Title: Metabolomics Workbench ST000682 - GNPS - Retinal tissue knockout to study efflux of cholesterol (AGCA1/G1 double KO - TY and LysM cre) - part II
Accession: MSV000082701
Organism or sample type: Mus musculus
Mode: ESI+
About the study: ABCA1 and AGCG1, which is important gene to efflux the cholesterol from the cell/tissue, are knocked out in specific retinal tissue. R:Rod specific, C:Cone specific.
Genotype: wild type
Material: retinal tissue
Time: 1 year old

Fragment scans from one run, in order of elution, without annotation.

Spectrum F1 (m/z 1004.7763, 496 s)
strong (>30%): 844.680 946.723 968.704
medium (5-30%): 184.074 579.532 734.574 762.600 785.648 810.613 944.714
weak (<5%): 664.590 694.538 751.552 763.669 810.681 909.615 909.652 944.666

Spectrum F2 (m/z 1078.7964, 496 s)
strong (>30%): 1068.745
medium (5-30%): 885.676 1009.673 1020.745
weak (<5%): 863.696 1069.751 1078.795

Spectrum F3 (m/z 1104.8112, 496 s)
strong (>30%): 1046.757 1104.811
medium (5-30%): 184.073 1068.745
weak (<5%): 885.674 1009.672 1020.744 1043.421 1078.793

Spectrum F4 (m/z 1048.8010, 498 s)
strong (>30%): 184.073 185.076 1045.421
medium (5-30%): 186.078 282.280 651.536 652.540 972.745 1031.791 1043.735

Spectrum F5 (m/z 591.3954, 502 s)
strong (>30%): 301.142 579.535
medium (5-30%): 591.399
weak (<5%): 239.232 579.291

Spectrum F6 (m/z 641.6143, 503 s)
strong (>30%): 340.294 341.307 342.310 579.536 606.556 619.530
medium (5-30%): 339.291 614.576 624.569
weak (<5%): 313.276 314.280 367.322 368.324 605.554

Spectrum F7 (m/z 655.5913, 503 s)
strong (>30%): 606.555 619.527 641.589
medium (5-30%): 339.290 340.293 341.306 342.309 579.541 624.566
weak (<5%): 59.062 265.252 293.219 311.237 313.272 367.321 368.326 614.578 637.551

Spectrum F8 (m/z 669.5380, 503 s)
strong (>30%): 606.554 619.528 641.588
medium (5-30%): 311.242 339.289 340.293 341.305 342.311 579.538 624.561 655.573 655.638 669.541
weak (<5%): 293.222 385.266 637.562 637.622 641.528

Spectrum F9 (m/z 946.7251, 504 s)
strong (>30%): 681.666 870.696 946.731
medium (5-30%): 184.073 677.554
weak (<5%): 389.309 579.536 606.542 606.565 608.401 619.533 641.591 655.559 664.450 664.472 669.550 673.583 690.605

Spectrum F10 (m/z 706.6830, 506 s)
strong (>30%): 670.613 680.664 706.680
medium (5-30%): 59.063 607.391 630.620 663.459
weak (<5%): 264.270 495.266 551.331 645.533 648.625 680.484 680.577

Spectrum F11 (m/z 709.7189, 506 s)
strong (>30%): 670.608 706.682
medium (5-30%): 88.114 630.618 663.456 680.667 709.718
weak (<5%): 264.270 495.268 551.327 604.591 604.616 607.395 612.605 645.566 648.643 680.579 706.548

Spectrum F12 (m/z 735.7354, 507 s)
strong (>30%): 184.073 670.611 706.685 709.717 735.734
medium (5-30%): 88.113 185.078 604.603 607.393 630.619 648.624 663.458 680.674 709.433
weak (<5%): 264.267 551.336 680.642 709.576

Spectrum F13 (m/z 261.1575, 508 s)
strong (>30%): 98.976 140.001 158.010 159.018 177.007 177.045 178.012 178.047 182.963 195.020 195.053 196.022 196.055 201.065 219.037 242.974 244.159 261.159

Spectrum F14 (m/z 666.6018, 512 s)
strong (>30%): 341.305 365.304 551.503 631.566 666.609
medium (5-30%): 130.159 337.273 369.336 649.564 649.612
weak (<5%): 59.062 267.274 291.269 311.296 367.320 617.591 648.618 649.671

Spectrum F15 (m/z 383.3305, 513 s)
strong (>30%): 301.145 366.265 383.332
medium (5-30%): 149.024 279.091 337.212 366.200 380.237 380.281
weak (<5%): 81.072 88.113 121.104 247.250 309.222 322.992 363.319 366.135 380.308

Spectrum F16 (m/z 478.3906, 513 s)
strong (>30%): 88.113 383.328
medium (5-30%): 301.142 366.262 478.390
weak (<5%): 279.092 366.368 380.274 383.239 383.286

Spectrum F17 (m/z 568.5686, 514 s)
strong (>30%): 383.331 478.392 568.563
medium (5-30%): 284.298 301.141 366.261 492.416
weak (<5%): 279.091 311.283 311.300 312.319 363.171 380.289 380.318 419.243 475.288 475.324 492.504

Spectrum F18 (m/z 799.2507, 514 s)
strong (>30%): 579.533 758.226
medium (5-30%): 299.060 301.139 503.108 568.568 694.537 758.568 799.251
weak (<5%): 59.063 184.074 239.091 344.980 355.076 359.027 415.039 429.092 478.396

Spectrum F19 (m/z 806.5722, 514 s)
strong (>30%): 579.536 758.218 806.568
medium (5-30%): 184.071 299.062 301.141 568.564 694.541 758.588 799.544
weak (<5%): 359.037 478.392 503.107 579.284 694.669 758.553 799.264 799.693

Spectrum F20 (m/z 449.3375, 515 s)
strong (>30%): 59.063 301.142 413.265
medium (5-30%): 449.340
weak (<5%): 149.024 171.002 189.015 396.255

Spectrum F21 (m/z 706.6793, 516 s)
strong (>30%): 301.139 413.267 449.333
medium (5-30%): 706.681
weak (<5%): 59.061 149.021 300.200 411.959 413.332 449.476

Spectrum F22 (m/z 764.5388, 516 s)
strong (>30%): 301.140 413.270 449.337 764.543
medium (5-30%): 184.072 579.535 623.506 706.610 706.685
weak (<5%): 102.128 186.078 340.293 396.263 449.389 623.543 706.457 706.493 706.534

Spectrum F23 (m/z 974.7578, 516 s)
strong (>30%): 974.761
medium (5-30%): 184.074 948.749
weak (<5%): 413.266 764.566 971.651

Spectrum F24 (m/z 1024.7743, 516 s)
strong (>30%): 974.762 1024.773
medium (5-30%): 184.073

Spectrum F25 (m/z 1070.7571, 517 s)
strong (>30%): 1070.757
medium (5-30%): 887.691 1011.684
weak (<5%): 865.709 974.766 1012.692 1024.780 1067.337

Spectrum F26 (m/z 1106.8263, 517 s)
strong (>30%): 1048.775 1106.831
medium (5-30%): 887.693 1011.688 1070.761
weak (<5%): 184.073

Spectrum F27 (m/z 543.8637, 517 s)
strong (>30%): 367.194
medium (5-30%): 125.001 537.393
weak (<5%): 131.082 163.010 163.020 181.030 184.072 385.203

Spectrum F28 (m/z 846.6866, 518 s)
strong (>30%): 184.073 834.602 846.692
medium (5-30%): 367.194 411.352 439.377 467.408 495.445 656.586 720.539 788.638
weak (<5%): 383.320 537.390 649.532 656.339 661.616 834.518

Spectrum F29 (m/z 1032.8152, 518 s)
strong (>30%): 996.745
medium (5-30%): 813.669 834.602 937.666 974.762 1032.815
weak (<5%): 184.073 791.703 846.699

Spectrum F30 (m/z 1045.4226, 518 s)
strong (>30%): 974.762 996.743
medium (5-30%): 184.073 813.670 937.668 1032.814
weak (<5%): 791.689 813.715 834.572 834.606 846.709

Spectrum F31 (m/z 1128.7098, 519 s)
strong (>30%): 1074.794 1086.736 1128.723
medium (5-30%): 1027.657 1070.759 1075.797 1076.807 1096.772 1097.783 1098.786
weak (<5%): 903.681 1011.682 1069.655

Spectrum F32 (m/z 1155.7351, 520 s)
strong (>30%): 1070.755 1074.790 1086.733 1128.721 1155.736
medium (5-30%): 1011.693 1027.659 1075.795 1097.780
weak (<5%): 887.690 1038.702 1046.772 1073.750 1073.788 1076.812 1096.772 1098.770 1111.763

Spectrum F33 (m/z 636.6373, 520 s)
strong (>30%): 264.267 618.617 636.631
medium (5-30%): 250.252 282.278 600.595 619.611
weak (<5%): 236.235 252.262 268.265 309.285 354.382 398.008 588.606 601.587 601.611 616.647 619.399

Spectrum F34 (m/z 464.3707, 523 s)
strong (>30%): 74.098
medium (5-30%): 88.113 171.134 464.366
weak (<5%): 59.063 102.126 137.134 149.025 165.095 212.095 447.410 454.829 455.145

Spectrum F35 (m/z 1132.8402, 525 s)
strong (>30%): 1074.790 1132.845
medium (5-30%): 1112.748
weak (<5%): 184.073 721.494 1025.782 1053.675

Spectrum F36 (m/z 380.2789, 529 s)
strong (>30%): 102.129
medium (5-30%): 301.142 366.266 380.277
weak (<5%): 60.084 149.024 279.095 337.213

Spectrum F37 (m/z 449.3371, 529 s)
strong (>30%): 59.063 413.267
medium (5-30%): 301.141 366.263 449.339
weak (<5%): 279.093 337.209 380.212 380.281

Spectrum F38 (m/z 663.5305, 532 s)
strong (>30%): 607.566
medium (5-30%): 495.267 551.331 607.389 663.528
weak (<5%): 383.142 439.204

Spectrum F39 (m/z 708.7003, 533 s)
strong (>30%): 708.700
medium (5-30%): 59.063 607.392 607.566 663.454 663.529
weak (<5%): 264.268 409.330 411.348 439.203 495.269 551.331 575.503 603.534 632.629 650.647 663.654 691.711

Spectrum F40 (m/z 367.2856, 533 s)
strong (>30%): 88.113 89.116
medium (5-30%): 130.160
weak (<5%): 322.310

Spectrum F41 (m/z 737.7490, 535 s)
strong (>30%): 663.456 672.622
medium (5-30%): 495.267 551.328 607.391 632.634 650.472 650.644 680.474 680.623
weak (<5%): 88.113 439.203 579.539 614.617 672.532 680.364 680.426 680.688

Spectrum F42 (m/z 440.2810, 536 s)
strong (>30%): 149.022 301.140 383.333
medium (5-30%): 317.175 440.281
weak (<5%): 135.117 157.101 180.983 181.048 274.976 292.986 317.109 317.132 317.193 365.315 383.135 383.159 383.283

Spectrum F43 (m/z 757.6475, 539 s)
strong (>30%): 647.460 699.490 699.596 757.649
medium (5-30%): 59.063 429.306 579.536 601.516
weak (<5%): 347.174 357.281 375.291 441.294 591.399 698.488

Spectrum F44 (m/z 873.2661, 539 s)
strong (>30%): 762.599
medium (5-30%): 184.073 699.598 757.649 873.271
weak (<5%): 59.063 647.465 699.499 757.556 763.036

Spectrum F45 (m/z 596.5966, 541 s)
strong (>30%): 596.594
medium (5-30%): 269.226 311.297 312.325 338.221 338.341
weak (<5%): 199.149 213.162 283.266 317.117 321.188 321.316 338.260 340.363 547.546 579.477 579.564 579.596

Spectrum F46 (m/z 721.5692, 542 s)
strong (>30%): 596.598 626.615 721.573
medium (5-30%): 626.521
weak (<5%): 59.063 269.225 309.238 311.296 312.323 338.222 338.344 397.271 451.220 579.569 580.529 606.549 609.495 626.551

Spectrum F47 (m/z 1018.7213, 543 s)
strong (>30%): 806.567 1018.727
medium (5-30%): 184.071 721.490 832.240 832.585
weak (<5%): 355.069 596.598 626.528 626.597 626.620 721.572 806.488 806.703 806.790 832.494 832.705 832.785

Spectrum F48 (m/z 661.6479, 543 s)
strong (>30%): 626.615
medium (5-30%): 59.063 346.328
weak (<5%): 57.073 301.154 360.355 629.588

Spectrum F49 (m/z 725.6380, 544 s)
strong (>30%): 626.613 689.568
medium (5-30%): 59.064 360.354 661.536 661.600 661.652 689.683 725.636
weak (<5%): 301.136 335.133 346.343 439.367 545.449 643.623 661.388 661.422 671.696

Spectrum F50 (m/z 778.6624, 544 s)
strong (>30%): 734.569 760.584
medium (5-30%): 184.073 491.337 626.615 689.569 743.622 761.635 778.662
weak (<5%): 255.052 271.049 479.303 637.559 661.641 725.522 725.640 760.467 760.682

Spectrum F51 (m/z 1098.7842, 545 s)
strong (>30%): 1028.807 1098.788
medium (5-30%): 1002.786 1039.703 1060.841
weak (<5%): 184.071 915.722 1060.739

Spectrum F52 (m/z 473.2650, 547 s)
strong (>30%): 59.063 470.333 473.265
medium (5-30%): 175.134 413.270 453.306 470.250 470.402 470.476
weak (<5%): 88.110 193.156 203.126 284.180 301.141 452.344 453.228 453.247 470.192

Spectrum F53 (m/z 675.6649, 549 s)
strong (>30%): 360.352 640.629 642.477 642.670
medium (5-30%): 281.285 638.594 641.695 641.929 642.088 642.302 642.885 658.641 675.668
weak (<5%): 300.301 359.347 642.125 642.912 643.059

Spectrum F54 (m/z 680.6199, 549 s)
strong (>30%): 680.623
medium (5-30%): 640.632
weak (<5%): 360.354 607.391 645.648 663.456 678.457

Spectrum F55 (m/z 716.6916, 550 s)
strong (>30%): 59.063 696.598 716.694
medium (5-30%): 680.622
weak (<5%): 581.542

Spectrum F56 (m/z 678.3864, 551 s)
strong (>30%): 643.638
medium (5-30%): 361.355 362.359 638.617 641.631 642.636
weak (<5%): 358.338 360.352 363.361 661.653 673.654

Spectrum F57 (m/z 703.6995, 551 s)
strong (>30%): 643.640 697.598
medium (5-30%): 642.636 684.635 703.698
weak (<5%): 184.070 361.355 362.359 582.552 638.622 641.631 678.681

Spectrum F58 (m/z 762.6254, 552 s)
strong (>30%): 680.621
medium (5-30%): 184.073 643.638 697.598 702.602 746.715
weak (<5%): 343.259 605.553 640.627 684.639 686.631 703.698 746.572

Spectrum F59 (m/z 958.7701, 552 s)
strong (>30%): 680.621
medium (5-30%): 301.141 762.610 958.775
weak (<5%): 184.073 697.604 702.608

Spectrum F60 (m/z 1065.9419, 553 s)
strong (>30%): 391.285 680.622
medium (5-30%): 301.141 640.628 675.665 958.772 1065.942
weak (<5%): 149.023 167.033 279.159 360.351 762.611

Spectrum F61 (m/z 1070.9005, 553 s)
strong (>30%): 413.267 680.621 1070.896
medium (5-30%): 391.286 640.626 675.667 958.778 1065.944
weak (<5%): 279.159 301.140 360.354 663.455 1065.817

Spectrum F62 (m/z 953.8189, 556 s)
strong (>30%): 640.628 643.638
medium (5-30%): 205.086 279.160 675.663
weak (<5%): 149.023 360.353 658.637

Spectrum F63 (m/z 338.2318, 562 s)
strong (>30%): 59.063
medium (5-30%): 60.067 60.083 338.231
weak (<5%): 57.070 149.023 321.184

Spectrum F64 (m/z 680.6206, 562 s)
strong (>30%): 680.621
medium (5-30%): 603.533 649.515 663.451
weak (<5%): 197.079 265.252 338.226 338.341 425.313 442.338 495.266 551.332 603.444 607.389 649.626 662.684 663.648 678.461

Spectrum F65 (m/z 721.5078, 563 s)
strong (>30%): 680.621
medium (5-30%): 581.544 603.536 649.522 654.645 663.452 689.605 696.618
weak (<5%): 59.063 360.352 451.213 495.264 551.333 580.538 606.560 607.382 689.680 696.553

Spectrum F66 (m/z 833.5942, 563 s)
strong (>30%): 833.588
medium (5-30%): 680.618 721.489
weak (<5%): 451.226 580.540 581.542 603.539 606.552 649.514 654.645 663.453 689.612 689.678 696.610 721.629 721.704 830.940

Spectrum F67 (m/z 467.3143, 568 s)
strong (>30%): 149.023
medium (5-30%): 163.076 197.081 209.079 239.154 261.105 261.138 449.293 467.319
weak (<5%): 59.066 128.954 135.122 161.130 170.084 173.134 195.047 195.103 239.129

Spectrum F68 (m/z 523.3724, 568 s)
strong (>30%): 149.023 467.318
medium (5-30%): 132.136 197.061 197.076 197.089 237.108 239.126 261.126 467.241 467.347 505.346
weak (<5%): 178.007 181.085 189.061 189.096 239.163 239.205

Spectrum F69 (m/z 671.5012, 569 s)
strong (>30%): 301.141
medium (5-30%): 579.296 579.531 579.561 625.520 645.479 645.520 645.598 671.507
weak (<5%): 197.079 300.182 393.297 625.495 625.551 625.574 625.641 645.315 645.689

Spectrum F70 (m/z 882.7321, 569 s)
strong (>30%): 301.142 439.386 579.534 712.633 882.744
medium (5-30%): 88.112 411.344 467.411 495.429 551.498 579.305 625.508 625.531 645.507 671.513 671.619 712.657 712.745

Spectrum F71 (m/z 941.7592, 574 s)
strong (>30%): 905.702
medium (5-30%): 900.752 941.753
weak (<5%): 555.481 783.617 883.721 905.503 905.565 905.862

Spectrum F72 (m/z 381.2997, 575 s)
strong (>30%): 102.128 103.130
medium (5-30%): 149.024
weak (<5%): 59.063 60.083 61.086 88.113 103.051 103.086 195.124 205.084 279.097 279.157 280.158 363.305

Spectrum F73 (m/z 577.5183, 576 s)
strong (>30%): 492.406 577.522
medium (5-30%): 381.291 475.304
weak (<5%): 149.020 280.164 281.168 307.107 363.169 380.264 380.283 381.233 391.279 413.265 419.239 492.295 492.333 492.467

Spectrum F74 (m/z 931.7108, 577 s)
strong (>30%): 577.520 931.721
medium (5-30%): 492.409
weak (<5%): 59.062 279.162 363.172 380.281 381.273 381.303 413.266 419.239 475.315 545.568 577.297 577.353 577.383 577.446 577.619
